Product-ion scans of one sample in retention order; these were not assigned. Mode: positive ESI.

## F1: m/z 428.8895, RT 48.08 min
m/z (Th):
234.941; 336.253; 338.166; 366.178; 381.920; 383.948; 384.979; 408.829; 411.147; 411.953
Relative intensity:
73.8; 12.7; 13.3; 8.8; 20.7; 100.0; 8.0; 10.5; 25.0; 16.9

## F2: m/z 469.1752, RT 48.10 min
m/z (Th):
248.907; 338.266; 383.912; 384.997; 421.956; 430.836; 448.990; 450.143; 451.061; 467.036
Relative intensity:
24.3; 10.0; 100.0; 20.8; 10.4; 9.8; 16.2; 13.6; 40.0; 14.6

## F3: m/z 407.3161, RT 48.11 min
m/z (Th):
360.172; 361.163
Relative intensity:
100.0; 26.3

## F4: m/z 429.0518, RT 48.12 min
m/z (Th):
234.956; 336.170; 338.185; 366.103; 382.058; 383.951; 385.178; 408.958; 410.952; 411.950
Relative intensity:
68.6; 9.2; 13.3; 7.8; 17.3; 100.0; 11.1; 9.6; 19.7; 26.2

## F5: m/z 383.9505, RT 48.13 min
m/z (Th):
336.173; 338.101; 339.153
Relative intensity:
15.9; 100.0; 10.8

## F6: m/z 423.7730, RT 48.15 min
m/z (Th):
86.054; 288.817; 335.073; 352.822; 377.879; 388.466; 405.029; 406.003; 406.992; 422.153
Relative intensity:
100.0; 11.9; 12.7; 25.0; 8.6; 11.0; 20.2; 14.3; 33.2; 52.1

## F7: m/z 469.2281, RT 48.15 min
m/z (Th):
249.022; 384.010; 385.103; 422.090; 433.017; 449.000; 450.202; 451.170; 452.119; 467.059
Relative intensity:
21.9; 100.0; 18.5; 12.6; 8.1; 13.2; 12.0; 39.8; 9.6; 17.1

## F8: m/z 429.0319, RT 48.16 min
m/z (Th):
234.986; 336.157; 338.198; 366.155; 382.020; 384.002; 385.036; 408.879; 411.046; 411.868
Relative intensity:
70.1; 10.7; 13.0; 8.2; 15.1; 100.0; 15.0; 10.5; 20.1; 24.8

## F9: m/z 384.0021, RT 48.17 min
m/z (Th):
336.232; 337.155; 338.120; 339.220
Relative intensity:
13.1; 5.5; 100.0; 10.8

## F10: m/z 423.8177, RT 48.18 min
m/z (Th):
86.100; 288.849; 335.135; 362.913; 370.715; 404.203; 405.002; 406.283; 407.070; 422.033
Relative intensity:
100.0; 12.9; 11.6; 11.5; 18.0; 13.2; 33.2; 28.1; 26.8; 62.6

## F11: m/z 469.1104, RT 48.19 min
m/z (Th):
249.035; 338.241; 384.078; 385.015; 422.094; 432.949; 449.002; 450.227; 451.096; 467.102
Relative intensity:
22.2; 7.9; 100.0; 14.2; 10.4; 8.1; 17.5; 8.7; 30.5; 11.3

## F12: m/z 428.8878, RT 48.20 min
m/z (Th):
234.975; 336.262; 338.163; 366.219; 382.055; 383.943; 385.016; 408.825; 411.034; 411.899
Relative intensity:
63.4; 11.9; 12.7; 6.5; 17.1; 100.0; 7.2; 11.9; 20.6; 24.4

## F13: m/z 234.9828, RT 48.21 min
m/z (Th):
151.028; 173.187; 193.111; 198.970; 216.979
Relative intensity:
7.4; 10.3; 8.2; 4.4; 100.0

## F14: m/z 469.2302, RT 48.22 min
m/z (Th):
248.914; 383.917; 385.088; 422.028; 423.052; 448.982; 450.525; 451.215; 452.207; 467.044
Relative intensity:
22.9; 100.0; 25.0; 9.6; 7.4; 17.7; 21.4; 32.0; 7.7; 13.3

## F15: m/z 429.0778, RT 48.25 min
m/z (Th):
235.018; 336.122; 338.191; 366.088; 382.071; 383.922; 385.021; 408.910; 410.973; 411.812
Relative intensity:
65.5; 11.9; 13.0; 6.8; 15.7; 100.0; 16.2; 8.7; 16.2; 29.5

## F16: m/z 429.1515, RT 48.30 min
m/z (Th):
234.958; 336.143; 338.215; 366.123; 382.043; 383.303; 384.009; 385.060; 411.050; 411.819
Relative intensity:
85.8; 11.7; 15.2; 11.3; 22.9; 17.7; 100.0; 22.6; 17.7; 29.7

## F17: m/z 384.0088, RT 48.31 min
m/z (Th):
336.177; 338.134; 339.148
Relative intensity:
16.7; 100.0; 15.9

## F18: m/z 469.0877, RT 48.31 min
m/z (Th):
249.086; 338.102; 384.011; 385.107; 422.164; 449.007; 450.335; 451.027; 451.992; 467.081
Relative intensity:
16.9; 7.3; 100.0; 12.1; 8.1; 12.0; 14.0; 36.1; 11.9; 13.5

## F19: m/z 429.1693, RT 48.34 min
m/z (Th):
235.031; 336.151; 338.164; 355.944; 366.044; 381.971; 383.949; 385.092; 411.093; 411.923
Relative intensity:
78.1; 9.2; 10.7; 7.5; 9.9; 21.9; 100.0; 18.4; 24.1; 28.8

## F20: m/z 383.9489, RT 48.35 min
m/z (Th):
336.214; 337.076; 338.181; 339.293
Relative intensity:
14.5; 4.6; 100.0; 12.9

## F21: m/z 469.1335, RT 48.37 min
m/z (Th):
248.919; 383.971; 385.073; 422.045; 430.908; 448.965; 450.201; 451.084; 452.023; 466.988
Relative intensity:
22.1; 100.0; 21.0; 9.8; 9.0; 13.8; 12.5; 29.8; 12.5; 13.4

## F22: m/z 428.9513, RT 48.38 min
m/z (Th):
235.033; 336.189; 338.177; 366.132; 382.051; 383.983; 384.976; 408.872; 411.171; 411.943
Relative intensity:
63.2; 12.6; 12.9; 7.9; 16.5; 100.0; 11.9; 10.3; 25.5; 19.0

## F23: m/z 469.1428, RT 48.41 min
m/z (Th):
248.997; 338.310; 384.005; 385.134; 433.032; 449.120; 449.978; 451.068; 452.059; 466.955
Relative intensity:
19.3; 9.1; 100.0; 19.2; 7.3; 13.8; 11.5; 35.0; 14.4; 13.3

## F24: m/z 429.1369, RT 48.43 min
m/z (Th):
234.990; 336.156; 338.205; 366.114; 382.019; 383.917; 384.962; 408.838; 410.986; 411.888
Relative intensity:
87.5; 13.1; 14.9; 10.2; 20.4; 100.0; 19.9; 7.8; 18.9; 29.3

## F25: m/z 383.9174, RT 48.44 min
m/z (Th):
336.134; 338.115; 339.133
Relative intensity:
13.9; 100.0; 14.2

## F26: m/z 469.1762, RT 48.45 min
m/z (Th):
249.013; 384.038; 385.078; 430.988; 449.015; 450.096; 451.026; 452.041; 453.089; 467.052
Relative intensity:
22.6; 100.0; 15.4; 6.5; 12.6; 11.5; 24.9; 10.1; 8.2; 11.1

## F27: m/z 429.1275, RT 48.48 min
m/z (Th):
234.967; 336.161; 338.218; 366.035; 382.048; 383.961; 385.003; 408.885; 411.012; 411.750
Relative intensity:
76.2; 12.5; 13.3; 9.9; 18.4; 100.0; 17.9; 9.7; 15.5; 32.9

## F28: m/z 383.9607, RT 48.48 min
m/z (Th):
336.213; 338.116; 339.253
Relative intensity:
14.7; 100.0; 11.0

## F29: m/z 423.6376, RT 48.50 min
m/z (Th):
86.105; 288.820; 352.721; 363.086; 404.072; 405.033; 406.059; 407.004; 421.234; 422.125
Relative intensity:
100.0; 11.9; 12.0; 14.8; 11.1; 29.9; 15.8; 29.8; 7.1; 43.5

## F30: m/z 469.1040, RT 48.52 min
m/z (Th):
249.094; 383.468; 384.103; 385.102; 422.032; 449.043; 450.004; 450.945; 451.949; 467.076
Relative intensity:
23.1; 11.4; 100.0; 18.0; 15.5; 15.2; 10.7; 40.5; 9.5; 12.5

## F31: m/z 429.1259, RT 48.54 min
m/z (Th):
235.011; 336.180; 338.145; 382.089; 383.127; 384.032; 385.142; 408.983; 410.944; 411.867
Relative intensity:
95.1; 14.0; 15.5; 21.7; 11.4; 100.0; 18.1; 12.6; 19.5; 34.0

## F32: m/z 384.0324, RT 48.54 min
m/z (Th):
336.123; 338.157; 339.217
Relative intensity:
17.0; 100.0; 14.2

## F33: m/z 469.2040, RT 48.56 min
m/z (Th):
249.020; 338.279; 383.990; 385.185; 422.066; 449.085; 450.976; 452.123; 452.933; 467.050
Relative intensity:
18.2; 10.5; 100.0; 16.8; 8.6; 12.6; 33.3; 10.1; 7.2; 12.5

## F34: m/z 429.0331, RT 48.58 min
m/z (Th):
234.984; 336.186; 338.284; 382.160; 383.101; 384.055; 385.171; 408.955; 411.053; 411.932
Relative intensity:
94.2; 13.0; 12.9; 20.6; 11.5; 100.0; 19.5; 12.1; 24.7; 31.7

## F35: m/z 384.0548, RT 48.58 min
m/z (Th):
336.147; 337.321; 338.200; 339.231
Relative intensity:
15.8; 5.3; 100.0; 12.6

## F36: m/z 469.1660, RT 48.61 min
m/z (Th):
248.985; 338.244; 384.042; 385.090; 422.031; 449.034; 449.837; 450.982; 452.044; 467.027
Relative intensity:
23.3; 10.3; 100.0; 17.5; 8.1; 10.6; 6.6; 34.3; 9.1; 10.1

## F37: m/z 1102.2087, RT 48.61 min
m/z (Th):
305.847; 435.232; 441.199; 595.201; 596.202; 875.289; 876.235; 973.089; 974.269; 1084.135
Relative intensity:
52.3; 32.8; 35.7; 100.0; 27.0; 85.0; 37.1; 74.2; 42.8; 26.9

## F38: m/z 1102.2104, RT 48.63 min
m/z (Th):
287.855; 305.837; 435.230; 441.188; 595.137; 875.202; 876.263; 973.146; 974.275; 1084.159
Relative intensity:
25.0; 49.0; 35.7; 40.7; 100.0; 91.7; 38.8; 74.1; 39.7; 30.5

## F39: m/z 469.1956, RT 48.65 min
m/z (Th):
248.916; 384.027; 385.032; 422.081; 448.978; 450.253; 451.059; 452.147; 452.984; 466.981
Relative intensity:
22.8; 100.0; 18.8; 9.0; 14.4; 9.1; 29.8; 11.0; 7.4; 11.8

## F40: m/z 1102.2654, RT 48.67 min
m/z (Th):
305.938; 435.087; 441.206; 595.192; 596.216; 875.335; 876.326; 973.065; 974.279; 1084.152
Relative intensity:
54.1; 32.3; 51.7; 100.0; 28.9; 82.5; 41.3; 60.2; 40.8; 33.0

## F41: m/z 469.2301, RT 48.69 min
m/z (Th):
248.944; 338.206; 384.058; 384.913; 422.023; 448.956; 450.194; 451.020; 452.037; 467.014
Relative intensity:
22.3; 11.0; 100.0; 17.2; 10.6; 13.8; 12.6; 31.6; 13.5; 13.6

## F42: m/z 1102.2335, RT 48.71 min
m/z (Th):
306.000; 435.150; 441.234; 595.090; 596.169; 875.287; 876.255; 973.207; 974.188; 1084.107
Relative intensity:
51.8; 39.4; 45.1; 100.0; 33.4; 99.0; 45.6; 76.3; 38.2; 44.8

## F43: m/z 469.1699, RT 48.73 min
m/z (Th):
249.025; 338.131; 383.970; 385.055; 422.182; 430.802; 449.008; 450.264; 451.087; 467.143
Relative intensity:
19.3; 7.1; 100.0; 17.7; 8.5; 6.5; 10.9; 10.3; 29.1; 13.8

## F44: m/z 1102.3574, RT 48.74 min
m/z (Th):
305.869; 435.076; 441.197; 595.140; 596.248; 875.305; 876.240; 973.238; 974.131; 1084.155
Relative intensity:
48.9; 35.1; 49.1; 100.0; 31.0; 90.3; 41.6; 76.3; 33.7; 31.7

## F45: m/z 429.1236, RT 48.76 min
m/z (Th):
234.937; 336.162; 338.196; 355.913; 366.081; 381.933; 383.917; 385.023; 411.123; 411.932
Relative intensity:
79.2; 12.0; 13.3; 8.1; 8.1; 25.4; 100.0; 18.9; 22.2; 28.5

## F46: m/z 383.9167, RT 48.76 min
m/z (Th):
336.126; 337.340; 338.204; 339.165
Relative intensity:
17.8; 7.3; 100.0; 12.3

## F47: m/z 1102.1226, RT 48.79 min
m/z (Th):
287.859; 305.895; 435.101; 441.138; 595.151; 875.283; 876.407; 973.201; 974.226; 1084.045
Relative intensity:
23.4; 48.2; 33.1; 38.4; 100.0; 88.9; 39.6; 66.3; 44.6; 35.4

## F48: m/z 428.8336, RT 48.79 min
m/z (Th):
234.904; 336.117; 338.202; 365.996; 382.226; 383.952; 385.118; 408.981; 410.970; 411.831
Relative intensity:
70.9; 11.4; 11.9; 10.1; 20.5; 100.0; 8.4; 14.3; 18.0; 33.8

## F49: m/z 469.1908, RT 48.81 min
m/z (Th):
248.999; 338.295; 384.002; 385.160; 422.107; 448.966; 450.081; 451.070; 452.889; 467.072
Relative intensity:
24.2; 8.8; 100.0; 17.3; 11.1; 11.6; 11.9; 32.3; 8.5; 12.3

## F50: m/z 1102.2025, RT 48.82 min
m/z (Th):
305.887; 435.244; 441.082; 595.083; 596.180; 875.340; 876.326; 973.160; 974.288; 1084.113
Relative intensity:
55.9; 40.2; 46.9; 100.0; 29.4; 76.0; 38.0; 76.2; 39.3; 38.4

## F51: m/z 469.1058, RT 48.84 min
m/z (Th):
249.039; 338.304; 384.063; 385.110; 422.225; 449.040; 450.265; 451.071; 452.056; 467.092
Relative intensity:
23.4; 6.0; 100.0; 15.9; 10.2; 13.7; 9.5; 24.5; 7.6; 11.8

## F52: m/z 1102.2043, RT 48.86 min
m/z (Th):
305.847; 343.243; 435.115; 441.128; 595.138; 875.357; 876.346; 973.088; 974.318; 1084.035
Relative intensity:
49.4; 24.0; 33.8; 52.1; 100.0; 63.7; 39.1; 82.4; 39.6; 31.8

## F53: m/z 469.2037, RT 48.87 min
m/z (Th):
248.970; 338.261; 383.965; 385.146; 449.038; 450.227; 451.072; 451.912; 452.957; 467.068
Relative intensity:
19.9; 8.9; 100.0; 26.7; 14.3; 13.4; 28.7; 8.4; 8.5; 12.2

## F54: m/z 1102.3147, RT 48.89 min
m/z (Th):
305.935; 323.828; 435.105; 441.149; 595.196; 875.387; 876.340; 973.145; 974.322; 1084.198
Relative intensity:
50.1; 23.3; 32.4; 41.4; 100.0; 67.8; 35.6; 66.4; 34.4; 29.7

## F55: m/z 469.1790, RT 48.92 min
m/z (Th):
249.048; 384.027; 385.072; 422.863; 448.950; 450.245; 451.066; 451.956; 453.090; 467.079
Relative intensity:
20.5; 100.0; 15.8; 6.6; 9.3; 10.6; 21.6; 7.5; 6.6; 8.7

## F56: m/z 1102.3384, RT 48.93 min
m/z (Th):
305.931; 435.165; 441.190; 595.088; 874.782; 875.384; 876.397; 973.205; 974.284; 1084.039
Relative intensity:
60.2; 37.8; 43.6; 100.0; 32.3; 61.6; 37.8; 75.7; 33.7; 40.0

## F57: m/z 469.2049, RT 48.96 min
m/z (Th):
249.024; 338.119; 383.949; 385.121; 422.071; 448.966; 450.108; 451.045; 451.976; 467.109
Relative intensity:
24.9; 6.7; 100.0; 14.6; 11.2; 13.0; 8.2; 31.8; 7.5; 7.3

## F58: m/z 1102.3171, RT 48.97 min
m/z (Th):
305.936; 435.161; 441.221; 595.135; 596.275; 875.267; 876.328; 973.270; 974.167; 1083.942
Relative intensity:
66.5; 37.9; 48.5; 98.7; 27.0; 100.0; 53.9; 84.0; 41.9; 42.4

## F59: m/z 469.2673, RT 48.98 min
m/z (Th):
248.995; 384.025; 385.106; 422.053; 449.019; 450.207; 451.018; 451.965; 453.035; 466.997
Relative intensity:
20.8; 100.0; 21.1; 9.0; 11.2; 9.8; 32.6; 9.3; 7.3; 15.7

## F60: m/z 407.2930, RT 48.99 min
m/z (Th):
360.183; 361.212
Relative intensity:
100.0; 24.2

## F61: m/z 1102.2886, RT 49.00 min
m/z (Th):
287.891; 305.818; 435.216; 441.116; 595.106; 875.217; 876.254; 973.248; 974.210; 1083.996
Relative intensity:
23.0; 57.3; 37.0; 51.2; 100.0; 80.9; 45.6; 66.8; 35.5; 36.0

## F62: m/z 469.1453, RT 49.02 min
m/z (Th):
249.038; 338.042; 384.000; 385.055; 422.125; 448.991; 450.134; 451.017; 452.104; 467.084
Relative intensity:
24.8; 7.8; 100.0; 19.7; 8.4; 13.0; 11.1; 32.5; 13.4; 13.0

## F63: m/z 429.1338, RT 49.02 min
m/z (Th):
234.961; 336.143; 338.236; 365.989; 382.086; 383.310; 384.058; 385.038; 410.980; 411.760
Relative intensity:
96.6; 15.6; 14.8; 9.8; 28.1; 16.0; 100.0; 22.0; 16.9; 35.9

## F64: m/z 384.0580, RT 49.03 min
m/z (Th):
336.130; 337.162; 338.260; 339.178
Relative intensity:
16.0; 5.2; 100.0; 14.1

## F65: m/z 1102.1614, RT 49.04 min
m/z (Th):
305.919; 323.828; 435.159; 441.047; 595.043; 875.229; 876.283; 973.317; 974.209; 1084.048
Relative intensity:
64.3; 35.4; 37.3; 47.3; 100.0; 75.1; 34.8; 86.4; 29.4; 31.5

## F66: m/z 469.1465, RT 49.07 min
m/z (Th):
248.993; 338.310; 384.007; 385.122; 422.922; 448.940; 449.939; 451.025; 452.139; 467.061
Relative intensity:
18.8; 6.7; 100.0; 17.2; 7.3; 8.8; 8.7; 33.8; 8.2; 7.9

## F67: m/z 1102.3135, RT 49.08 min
m/z (Th):
287.999; 305.879; 435.144; 441.175; 593.165; 595.148; 875.326; 876.391; 973.218; 974.282
Relative intensity:
27.8; 63.7; 38.7; 41.9; 26.8; 100.0; 80.3; 36.5; 64.8; 32.6

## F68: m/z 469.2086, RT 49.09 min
m/z (Th):
249.001; 338.195; 384.040; 385.135; 422.179; 448.981; 450.233; 451.077; 451.909; 467.108
Relative intensity:
22.0; 9.1; 100.0; 21.8; 10.1; 14.1; 13.3; 22.9; 10.7; 9.2

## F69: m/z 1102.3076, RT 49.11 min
m/z (Th):
305.865; 323.912; 435.040; 441.230; 595.171; 875.326; 876.375; 973.221; 974.238; 1084.105
Relative intensity:
70.7; 39.3; 36.8; 41.5; 100.0; 90.9; 36.4; 59.8; 48.4; 37.0

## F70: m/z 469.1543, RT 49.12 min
m/z (Th):
249.030; 338.196; 383.958; 384.946; 422.051; 448.922; 450.004; 451.047; 452.135; 466.949
Relative intensity:
23.1; 8.9; 100.0; 19.9; 14.3; 15.9; 9.4; 29.3; 9.5; 12.8

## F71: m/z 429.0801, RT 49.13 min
m/z (Th):
234.949; 336.049; 338.217; 382.076; 383.206; 383.991; 385.081; 408.866; 411.126; 411.888
Relative intensity:
99.0; 15.7; 12.7; 26.2; 17.2; 100.0; 20.9; 15.0; 28.3; 32.6

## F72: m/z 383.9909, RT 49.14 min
m/z (Th):
336.135; 337.181; 338.203; 339.280
Relative intensity:
18.7; 5.9; 100.0; 14.9

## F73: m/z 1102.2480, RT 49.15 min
m/z (Th):
305.890; 435.132; 441.216; 593.237; 595.088; 875.161; 876.340; 972.582; 973.324; 1084.131
Relative intensity:
86.8; 40.6; 37.5; 50.4; 100.0; 89.1; 40.7; 33.4; 70.2; 39.1

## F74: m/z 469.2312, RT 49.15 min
m/z (Th):
249.046; 338.245; 384.085; 385.093; 422.113; 448.952; 450.173; 451.112; 453.052; 467.059
Relative intensity:
24.2; 6.2; 100.0; 17.8; 9.0; 12.2; 14.0; 27.1; 7.2; 13.8

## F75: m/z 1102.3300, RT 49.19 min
m/z (Th):
305.917; 435.177; 441.206; 593.149; 594.984; 874.687; 875.376; 973.218; 974.348; 1084.198
Relative intensity:
62.0; 40.4; 39.5; 42.5; 100.0; 44.0; 55.2; 60.0; 35.9; 35.3

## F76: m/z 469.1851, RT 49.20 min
m/z (Th):
248.937; 338.280; 383.944; 385.104; 422.897; 448.969; 450.187; 451.141; 452.131; 467.049
Relative intensity:
25.6; 7.9; 100.0; 21.7; 8.7; 12.2; 12.4; 34.3; 10.8; 13.0

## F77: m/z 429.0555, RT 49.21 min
m/z (Th):
235.048; 336.115; 338.212; 366.082; 382.054; 383.944; 385.000; 408.949; 411.121; 411.939
Relative intensity:
78.8; 11.9; 11.5; 9.6; 23.6; 100.0; 16.6; 11.3; 15.6; 27.1

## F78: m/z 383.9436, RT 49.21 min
m/z (Th):
336.246; 337.275; 338.159; 339.217
Relative intensity:
18.2; 6.7; 100.0; 11.7

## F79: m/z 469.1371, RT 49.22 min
m/z (Th):
249.014; 384.043; 385.000; 422.197; 423.031; 448.968; 450.090; 451.002; 452.075; 467.261
Relative intensity:
21.8; 100.0; 15.8; 8.8; 5.6; 11.8; 8.1; 32.3; 8.1; 15.1

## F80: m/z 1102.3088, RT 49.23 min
m/z (Th):
305.913; 435.103; 441.192; 593.220; 595.113; 875.304; 876.318; 971.157; 973.273; 1084.148
Relative intensity:
81.3; 42.7; 34.2; 61.3; 100.0; 93.9; 39.3; 44.9; 72.1; 38.3

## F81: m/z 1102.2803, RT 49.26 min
m/z (Th):
287.952; 305.817; 435.143; 441.180; 593.030; 595.246; 873.190; 875.388; 973.208; 974.223
Relative intensity:
36.8; 83.0; 46.0; 36.8; 72.3; 100.0; 36.4; 83.6; 61.5; 38.2

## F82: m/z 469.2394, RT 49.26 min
m/z (Th):
249.029; 338.220; 383.994; 385.083; 422.101; 448.961; 450.284; 451.070; 452.082; 467.021
Relative intensity:
20.4; 8.1; 100.0; 19.7; 13.1; 9.0; 11.7; 25.8; 10.0; 16.3

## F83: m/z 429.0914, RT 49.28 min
m/z (Th):
234.904; 336.157; 338.242; 382.013; 383.227; 383.987; 385.077; 408.925; 411.119; 411.883
Relative intensity:
96.8; 14.5; 16.2; 27.9; 15.5; 100.0; 20.4; 11.9; 24.4; 30.1

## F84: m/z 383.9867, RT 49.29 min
m/z (Th):
336.183; 337.175; 338.201; 339.283
Relative intensity:
17.0; 5.4; 100.0; 15.0

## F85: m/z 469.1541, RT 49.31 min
m/z (Th):
248.980; 338.320; 383.973; 385.038; 422.092; 423.065; 448.969; 450.105; 451.082; 466.968
Relative intensity:
20.8; 8.9; 100.0; 13.6; 11.0; 9.3; 11.7; 8.7; 20.0; 10.8

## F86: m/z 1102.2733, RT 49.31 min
m/z (Th):
306.012; 435.139; 441.234; 593.151; 595.128; 873.257; 875.334; 971.269; 973.218; 1084.173
Relative intensity:
84.4; 50.0; 45.0; 82.0; 100.0; 49.8; 77.4; 57.0; 68.7; 44.7

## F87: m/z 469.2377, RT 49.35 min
m/z (Th):
249.035; 338.167; 384.033; 385.123; 422.273; 449.077; 450.236; 451.037; 452.066; 467.083
Relative intensity:
17.7; 7.9; 100.0; 14.0; 12.8; 11.8; 12.9; 26.0; 8.1; 11.3

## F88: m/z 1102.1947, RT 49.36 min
m/z (Th):
287.973; 305.857; 323.849; 435.081; 593.140; 595.131; 873.278; 875.312; 971.130; 973.263
Relative intensity:
38.9; 89.7; 42.8; 56.3; 85.2; 100.0; 58.0; 72.9; 57.3; 67.1

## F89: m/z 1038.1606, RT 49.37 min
m/z (Th):
207.980; 287.951; 305.861; 435.094; 436.200; 628.870; 826.182; 909.153; 1020.080; 1021.076
Relative intensity:
26.8; 15.4; 46.9; 100.0; 18.1; 20.6; 23.4; 31.1; 32.2; 12.4

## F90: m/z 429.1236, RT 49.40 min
m/z (Th):
234.915; 336.121; 338.234; 366.093; 382.072; 383.122; 384.052; 385.114; 411.091; 411.951
Relative intensity:
100.0; 18.2; 13.1; 12.1; 24.3; 14.6; 99.3; 22.0; 24.9; 30.8

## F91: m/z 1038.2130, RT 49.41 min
m/z (Th):
207.953; 287.972; 305.887; 435.070; 436.163; 628.872; 826.195; 909.118; 1020.157; 1021.193
Relative intensity:
21.9; 17.0; 46.8; 100.0; 17.6; 23.1; 21.2; 28.8; 26.7; 14.2

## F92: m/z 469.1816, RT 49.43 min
m/z (Th):
249.079; 384.045; 385.099; 422.162; 449.032; 450.141; 451.021; 452.057; 453.068; 466.965
Relative intensity:
21.7; 100.0; 12.9; 8.5; 9.7; 8.6; 25.8; 9.3; 6.7; 10.2

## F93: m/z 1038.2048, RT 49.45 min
m/z (Th):
208.005; 287.905; 305.841; 435.117; 436.219; 628.847; 826.155; 909.080; 1020.249; 1021.103
Relative intensity:
21.7; 17.4; 46.3; 100.0; 15.6; 19.0; 19.7; 21.5; 29.9; 11.7

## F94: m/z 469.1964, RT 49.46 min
m/z (Th):
248.998; 338.129; 384.030; 385.077; 432.993; 448.973; 450.250; 451.049; 452.040; 467.118
Relative intensity:
23.5; 9.4; 100.0; 14.8; 8.8; 9.4; 9.8; 24.7; 9.1; 10.8

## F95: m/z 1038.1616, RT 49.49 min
m/z (Th):
208.027; 287.857; 305.912; 435.132; 436.177; 628.785; 826.096; 909.046; 1020.110; 1021.250
Relative intensity:
25.7; 19.2; 53.7; 100.0; 20.8; 18.1; 19.8; 29.0; 34.5; 16.1

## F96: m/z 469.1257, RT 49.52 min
m/z (Th):
248.933; 384.036; 385.030; 422.169; 423.207; 448.944; 450.179; 451.031; 452.064; 467.042
Relative intensity:
27.3; 100.0; 17.1; 10.9; 6.8; 11.9; 11.2; 24.9; 8.6; 10.8

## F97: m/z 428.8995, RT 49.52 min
m/z (Th):
235.005; 336.186; 338.229; 382.013; 383.431; 384.073; 385.014; 408.885; 411.005; 411.825
Relative intensity:
100.0; 14.1; 14.6; 30.0; 28.6; 82.7; 13.8; 16.4; 20.7; 38.3

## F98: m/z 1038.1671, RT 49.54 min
m/z (Th):
207.980; 287.890; 305.829; 435.187; 436.211; 628.844; 826.249; 909.087; 1020.088; 1021.124
Relative intensity:
25.4; 17.9; 48.9; 100.0; 18.0; 25.3; 21.6; 23.3; 32.8; 15.6

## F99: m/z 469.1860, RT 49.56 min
m/z (Th):
249.000; 338.229; 383.412; 384.031; 384.987; 422.164; 449.078; 450.835; 452.005; 467.213
Relative intensity:
20.3; 8.1; 7.9; 100.0; 19.9; 10.1; 12.3; 38.5; 9.5; 12.0

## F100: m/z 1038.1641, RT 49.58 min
m/z (Th):
208.012; 287.883; 305.876; 323.990; 435.149; 436.247; 628.765; 826.338; 908.993; 1020.102
Relative intensity:
23.9; 17.0; 43.3; 14.0; 100.0; 15.9; 18.3; 18.7; 17.9; 31.6

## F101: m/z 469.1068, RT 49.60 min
m/z (Th):
249.008; 383.948; 385.026; 423.018; 432.826; 449.051; 449.961; 451.010; 452.045; 466.995
Relative intensity:
18.9; 100.0; 16.1; 7.9; 8.7; 15.8; 10.2; 31.7; 11.4; 10.8

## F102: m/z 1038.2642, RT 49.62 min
m/z (Th):
208.060; 287.957; 305.817; 435.097; 436.238; 628.951; 826.150; 909.022; 1020.054; 1021.137
Relative intensity:
22.6; 16.5; 50.5; 100.0; 17.8; 15.8; 20.8; 28.7; 32.1; 15.4

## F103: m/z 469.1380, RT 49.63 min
m/z (Th):
248.928; 338.179; 383.982; 385.090; 422.004; 448.870; 451.109; 452.105; 452.945; 467.068
Relative intensity:
21.0; 8.1; 100.0; 15.3; 8.0; 11.6; 27.6; 8.4; 7.3; 12.3

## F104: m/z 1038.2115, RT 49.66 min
m/z (Th):
208.073; 288.029; 305.916; 435.107; 436.243; 628.850; 826.163; 909.064; 1020.100; 1021.132
Relative intensity:
22.2; 15.9; 48.1; 100.0; 17.5; 22.2; 20.0; 23.0; 30.6; 16.1

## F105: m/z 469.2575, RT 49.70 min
m/z (Th):
249.031; 338.226; 383.954; 385.076; 422.023; 448.974; 450.187; 451.025; 452.997; 467.027
Relative intensity:
23.4; 10.1; 100.0; 20.8; 9.2; 10.3; 8.9; 30.7; 11.5; 12.1

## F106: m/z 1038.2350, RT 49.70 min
m/z (Th):
208.045; 287.969; 305.905; 435.113; 436.193; 628.699; 758.091; 826.113; 909.007; 1020.086
Relative intensity:
29.1; 16.8; 42.1; 100.0; 19.3; 24.6; 17.5; 19.2; 20.5; 30.9

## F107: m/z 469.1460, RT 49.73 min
m/z (Th):
249.040; 383.963; 385.146; 422.130; 423.136; 448.989; 450.270; 451.070; 452.010; 467.170
Relative intensity:
20.4; 100.0; 15.9; 9.9; 7.0; 10.7; 10.9; 28.9; 10.8; 13.7

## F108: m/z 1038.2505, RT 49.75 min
m/z (Th):
207.982; 288.023; 305.944; 435.030; 436.134; 628.835; 758.020; 826.097; 909.036; 1020.080
Relative intensity:
23.1; 15.8; 52.0; 100.0; 20.6; 20.9; 21.4; 21.9; 25.3; 28.1

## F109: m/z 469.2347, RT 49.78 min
m/z (Th):
248.969; 338.178; 384.043; 385.146; 422.235; 449.006; 450.098; 450.975; 452.040; 467.156
Relative intensity:
20.4; 10.0; 100.0; 14.9; 10.6; 10.0; 15.3; 33.6; 11.4; 11.8

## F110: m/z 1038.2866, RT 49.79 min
m/z (Th):
207.979; 287.837; 306.009; 435.159; 436.099; 628.719; 757.984; 826.220; 908.953; 1020.087
Relative intensity:
23.9; 16.3; 54.8; 100.0; 25.1; 21.9; 23.3; 19.9; 21.1; 29.0

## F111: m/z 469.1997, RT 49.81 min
m/z (Th):
249.013; 384.044; 385.115; 422.210; 423.057; 449.083; 450.185; 451.014; 452.158; 467.174
Relative intensity:
17.3; 100.0; 14.5; 9.8; 6.5; 10.7; 9.1; 24.3; 11.5; 14.1

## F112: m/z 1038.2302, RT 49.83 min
m/z (Th):
207.990; 305.928; 323.971; 435.115; 436.229; 628.858; 757.935; 826.252; 909.075; 1020.103
Relative intensity:
24.8; 47.6; 17.2; 100.0; 20.1; 22.8; 27.2; 17.1; 26.4; 30.3

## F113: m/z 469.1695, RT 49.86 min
m/z (Th):
249.013; 338.202; 384.026; 384.925; 422.187; 449.050; 450.027; 450.957; 452.100; 467.033
Relative intensity:
21.9; 8.6; 100.0; 15.8; 11.1; 11.1; 9.0; 27.3; 11.1; 12.7

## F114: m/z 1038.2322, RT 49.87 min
m/z (Th):
207.954; 287.987; 305.897; 435.154; 436.151; 628.881; 757.947; 826.123; 909.057; 1019.985
Relative intensity:
25.4; 17.1; 45.7; 100.0; 19.3; 20.8; 37.4; 21.3; 22.5; 30.8

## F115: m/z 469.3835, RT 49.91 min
m/z (Th):
248.947; 383.973; 385.012; 422.213; 449.111; 450.019; 451.000; 452.132; 453.048; 466.983
Relative intensity:
17.7; 100.0; 22.9; 10.6; 12.4; 7.0; 30.5; 10.0; 8.4; 17.2

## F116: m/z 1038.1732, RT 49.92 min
m/z (Th):
208.016; 305.888; 323.851; 435.080; 436.171; 628.885; 758.041; 826.024; 909.018; 1020.158
Relative intensity:
23.4; 47.4; 19.6; 100.0; 18.5; 21.6; 39.1; 20.5; 24.8; 26.2

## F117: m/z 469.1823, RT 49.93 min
m/z (Th):
248.920; 383.979; 385.102; 422.019; 448.934; 449.915; 451.047; 452.074; 452.988; 467.160
Relative intensity:
20.0; 100.0; 16.7; 7.4; 11.7; 8.4; 39.7; 8.5; 7.6; 12.3

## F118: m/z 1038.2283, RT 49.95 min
m/z (Th):
207.892; 287.955; 305.912; 435.125; 436.231; 628.885; 757.851; 826.276; 909.078; 1019.990
Relative intensity:
18.6; 16.7; 39.1; 100.0; 15.8; 17.3; 43.8; 18.3; 20.6; 28.2

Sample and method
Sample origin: Natranaeroarchaeum aerophilus
Mass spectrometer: LTQ XL
Setting: hypersaline lake isolate
Material: archaeal biomass lipid extract
Title: Lipidome of archaea From Hypersaline Lakes2
